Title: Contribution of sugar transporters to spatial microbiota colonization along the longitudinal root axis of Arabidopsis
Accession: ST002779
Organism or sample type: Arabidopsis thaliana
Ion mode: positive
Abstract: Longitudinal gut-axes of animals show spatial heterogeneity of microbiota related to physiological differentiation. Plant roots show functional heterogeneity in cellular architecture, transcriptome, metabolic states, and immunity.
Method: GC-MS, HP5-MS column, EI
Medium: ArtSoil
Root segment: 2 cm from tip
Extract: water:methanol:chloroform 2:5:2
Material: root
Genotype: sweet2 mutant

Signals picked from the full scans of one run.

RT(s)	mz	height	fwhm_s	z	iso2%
692	220.0	5.5e3	2	-	-
692	217.1	4.4e3	2	-	-
692	83.1	4.1e3	2	-	-
692	231.0	2.9e3	2	-	-
692	201.0	1.6e3	2	-	-
693	317.1	2.0e3	2	1	-
693	191.1	4.2e3	3	1	-
696	218.0	3.0e3	2	-	-
696	220.0	2.3e3	2	-	-
696	243.2	6.5e3	2	1	-
697	207.0	1.4e4	2	1	14
697	295.1	9.4e3	2	1	20
697	341.0	6.8e3	2	1	25
697	355.0	5.6e3	2	-	-
698	281.0	4.4e3	2	-	-
698	356.0	2.4e3	1	-	-
698	324.9	2.2e3	2	-	-
698	282.0	1.6e3	3	-	-
698	219.1	3.9e3	2	1	-
698	267.0	3.6e3	3	-	-
699	83.1	3.7e3	2	-	-
699	215.1	2.2e3	2	-	-
699	159.0	2.2e3	2	-	-
699	143.0	1.7e3	4	-	-
701	220.0	3.2e3	2	-	-
701	115.0	2.9e3	2	-	-
701	362.1	2.6e3	2	-	-
701	232.0	1.9e3	2	-	-
702	292.1	6.0e3	2	1	15
702	205.1	3.5e3	2	-	-
702	146.0	1.7e3	2	-	-
702	204.0	5.2e3	2	-	-
703	383.2	3.3e3	2	1	14
704	169.1	6.0e3	2	-	-
704	201.1	2.2e3	2	-	-
704	83.0	2.7e3	2	-	-
705	89.0	1.6e3	6	-	-
705	447.1	3.7e3	1	1	27
705	247.1	1.8e3	2	1	30
705	288.0	1.6e3	2	-	-
705	129.0	3.8e3	2	-	-
705	198.0	3.3e3	2	-	-
705	156.0	2.7e3	3	-	-
705	257.1	2.5e3	1	1	-
705	155.0	2.2e3	3	-	-
706	199.0	1.7e3	7	-	-
706	304.0	1.7e3	2	1	-
707	70.1	5.2e3	2	-	-
707	224.0	3.4e3	2	-	-
707	110.0	4.5e3	2	-	-
707	221.0	1.7e3	3	-	-
708	130.0	1.1e4	3	-	-
708	315.0	2.3e3	2	1	-
708	106.0	1.7e3	4	-	-
708	299.1	9.0e3	2	1	17
708	116.0	3.6e3	2	-	-
708	100.0	3.3e3	6	-	-
708	250.1	7.5e3	2	1	11
708	146.1	5.5e3	3	-	-
708	115.0	4.3e3	2	-	-
708	144.0	2.0e3	3	-	-
708	205.0	1.8e3	2	-	-
708	71.0	1.8e3	3	-	-
708	91.0	6.9e3	2	-	-
708	84.1	6.7e3	2	-	-
708	103.0	5.7e3	3	-	-
708	105.0	5.5e3	2	-	-
708	118.0	2.8e3	3	-	-
708	132.0	6.4e3	2	-	-
708	117.0	5.6e3	3	-	-
708	102.0	3.7e3	3	-	-
708	104.0	3.0e3	2	-	-
709	153.0	2.5e3	2	-	-
709	114.0	1.6e3	2	-	-
709	83.0	2.2e3	2	-	-
709	159.0	1.8e3	3	-	-
709	187.0	1.8e3	2	-	-
709	184.0	1.0e4	4	1	-
709	134.0	8.4e3	60	-	-
709	272.1	6.0e3	2	1	11
709	243.0	2.1e3	2	-	-
710	369.1	5.0e3	2	1	11
715	116.0	1.1e4	2	-	-
715	143.0	3.1e3	2	-	-
715	128.0	2.5e3	2	-	-
715	150.0	1.9e3	4	-	-
716	74.1	6.3e3	3	-	-
716	100.0	3.5e3	2	-	-
716	132.0	2.9e3	3	-	-
716	115.0	2.6e3	3	-	-
716	261.1	2.4e3	2	1	18
716	244.0	2.3e3	2	-	-
716	144.0	2.1e3	2	-	-
716	101.0	1.7e3	8	-	-
716	186.0	1.6e3	2	-	-
716	141.0	2.5e3	2	-	-
716	234.1	9.0e3	2	1	14
716	118.0	3.7e3	2	-	-
716	231.1	3.2e3	2	-	-
716	177.0	1.9e3	2	-	-
716	233.1	1.7e3	2	-	-
716	191.1	4.3e3	3	1	24
716	218.1	2.7e3	3	-	-
716	221.0	2.0e3	3	-	-
716	71.0	2.1e3	3	-	-
717	393.1	1.8e3	2	1	28
717	373.0	1.7e3	2	1	21
718	125.0	3.7e3	2	-	-
718	129.0	3.0e3	7	-	-
718	289.1	2.9e3	2	1	-
718	155.1	6.2e3	2	-	-
718	173.0	3.0e3	2	-	-
718	199.0	1.6e3	4	-	-
719	227.1	2.6e3	2	-	-
719	344.1	1.6e3	1	1	-
720	283.0	2.4e3	4	-	-
720	211.0	5.7e3	4	1	14
720	146.0	2.0e3	1	-	-
721	217.1	4.6e3	6	-	-
722	156.1	7.8e3	2	-	-
722	157.0	3.6e3	3	-	-
722	327.0	3.9e3	1	1	19
723	254.0	2.1e3	2	-	-
724	244.1	3.0e3	4	-	-
727	159.0	3.0e3	2	-	-
728	186.0	1.9e3	2	-	-
728	102.0	2.2e3	2	-	-
728	216.0	2.0e3	2	-	-
728	142.1	1.1e4	1	-	-
728	143.1	2.3e3	2	-	-
728	70.1	4.0e3	2	-	-
728	144.0	1.7e3	2	-	-
730	101.0	3.0e3	3	-	-
730	83.0	1.7e3	3	-	-
730	129.1	1.4e4	2	-	-
730	203.0	2.8e3	2	-	-
730	220.0	2.0e3	2	-	-
731	84.0	1.5e4	2	1	11
731	100.0	1.1e4	2	-	-
731	140.0	4.0e3	2	-	-
731	174.0	3.5e3	2	-	-
731	219.1	3.2e3	2	-	-
731	115.0	3.1e3	3	-	-
731	259.0	2.3e3	2	-	-
731	172.0	1.7e3	2	-	-
731	218.1	1.2e4	2	-	-
731	363.2	9.7e3	2	1	19
731	204.1	9.0e3	2	-	-
731	133.0	8.6e3	2	-	-
731	258.1	7.6e3	2	-	-
731	245.2	4.7e3	2	-	-
731	221.0	3.9e3	2	-	-
731	132.0	3.4e3	2	-	-
731	274.1	3.3e3	2	1	22
731	114.0	3.0e3	2	-	-
731	113.0	2.9e3	2	-	-
731	202.0	2.6e3	2	-	-
731	205.0	2.4e3	2	-	-
731	155.0	1.9e3	3	-	-
731	116.0	1.9e3	3	-	-
731	150.0	1.9e3	3	-	-
731	216.0	1.9e3	1	-	-
731	321.1	1.7e3	2	-	-
731	72.0	4.2e3	4	-	-
731	320.1	3.7e3	2	-	-
731	214.0	2.1e3	2	-	-
731	189.0	1.6e3	3	-	-
731	217.1	4.4e3	2	-	-
731	190.0	1.6e3	2	-	-
732	201.0	1.8e3	2	-	-
732	146.1	4.1e3	2	-	-
732	173.0	2.0e3	2	-	-
732	316.0	1.6e3	1	1	-
732	188.0	2.1e3	4	-	-
733	223.1	9.1e3	1	1	13
734	267.0	1.3e4	1	1	12
734	193.0	7.4e3	1	1	10
734	262.1	6.2e3	2	1	14
734	282.1	3.8e3	2	1	16
736	192.1	1.3e4	2	1	7
737	110.0	2.6e3	2	-	-
737	146.1	1.9e3	3	-	-
739	180.0	2.1e3	2	-	-
740	216.1	8.2e3	2	-	-
740	231.1	5.8e3	1	1	12
740	218.0	4.2e3	2	1	-
740	100.0	3.3e3	2	-	-
740	213.1	2.4e3	2	-	-
740	116.0	2.3e3	2	-	-
740	141.0	2.0e3	2	-	-
740	304.1	1.7e3	1	-	-
740	303.2	4.0e3	2	-	-
740	172.0	2.8e3	2	-	-
740	114.0	2.3e3	2	-	-
740	217.1	5.3e3	2	-	-
741	204.0	3.5e3	2	-	-
741	197.1	2.1e3	3	-	-
741	89.0	1.8e3	3	-	-
741	174.1	1.2e4	2	1	10
741	86.0	1.6e3	4	-	-
